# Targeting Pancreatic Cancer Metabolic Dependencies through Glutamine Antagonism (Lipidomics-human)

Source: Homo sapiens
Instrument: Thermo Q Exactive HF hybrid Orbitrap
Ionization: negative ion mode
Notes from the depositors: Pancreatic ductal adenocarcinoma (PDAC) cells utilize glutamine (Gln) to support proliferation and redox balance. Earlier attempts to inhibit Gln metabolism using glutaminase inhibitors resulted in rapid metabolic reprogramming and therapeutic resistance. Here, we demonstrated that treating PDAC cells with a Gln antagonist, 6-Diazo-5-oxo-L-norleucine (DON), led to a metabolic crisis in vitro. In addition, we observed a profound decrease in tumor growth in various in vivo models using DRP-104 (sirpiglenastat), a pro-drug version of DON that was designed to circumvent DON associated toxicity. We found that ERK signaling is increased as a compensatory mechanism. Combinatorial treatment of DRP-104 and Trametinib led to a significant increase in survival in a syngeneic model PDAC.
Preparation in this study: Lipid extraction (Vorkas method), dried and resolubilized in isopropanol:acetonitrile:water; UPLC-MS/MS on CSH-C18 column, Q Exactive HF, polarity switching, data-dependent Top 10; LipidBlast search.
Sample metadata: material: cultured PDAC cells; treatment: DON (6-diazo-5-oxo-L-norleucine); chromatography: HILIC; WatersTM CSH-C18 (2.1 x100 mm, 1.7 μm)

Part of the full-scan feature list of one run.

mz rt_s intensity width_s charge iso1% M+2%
121.504 700 4.5e4 15 - - -
114.055 700 3.6e4 30 - - -
485.789 700 3.6e4 15 - - -
77.773 700 3.5e4 18 - - -
371.070 700 3.4e4 10 - - -
70.029 700 3.2e4 11 - - -
89.042 700 3.0e4 11 - - -
183.970 700 2.9e4 9 - - -
121.559 700 2.5e4 17 - - -
110.984 700 2.4e4 27 - - -
208.019 700 2.2e4 14 - - -
86.971 700 2.1e4 25 - - -
130.023 701 8.3e4 13 - - -
121.449 701 7.9e4 9 - - -
173.497 701 6.8e4 11 - - -
77.733 701 6.5e4 10 - - -
174.585 701 6.4e4 11 - - -
107.933 701 2.9e4 23 - - -
93.481 701 2.3e4 23 - - -
121.493 703 1.0e5 12 - - -
122.984 703 7.0e4 13 - - -
196.022 703 6.2e4 16 - - -
71.013 703 6.0e4 12 - - -
98.023 703 4.7e4 21 - - -
229.997 703 3.5e4 14 - - -
96.951 703 3.3e4 19 - - -
100.984 703 3.0e4 24 - - -
359.041 703 2.9e4 15 - - -
351.093 703 2.9e4 13 - - -
152.010 703 2.6e4 23 - - -
241.995 703 2.4e4 14 - - -
329.111 703 2.4e4 13 - - -
77.801 703 2.2e4 21 - - -
96.992 703 2.1e4 9 - - -
93.482 703 1.9e4 17 - - -
77.767 704 1.1e5 8 - - -
77.733 704 7.3e4 7 - - -
77.779 704 5.0e4 10 - - -
77.722 704 4.3e4 18 - - -
113.997 704 3.1e4 7 - - -
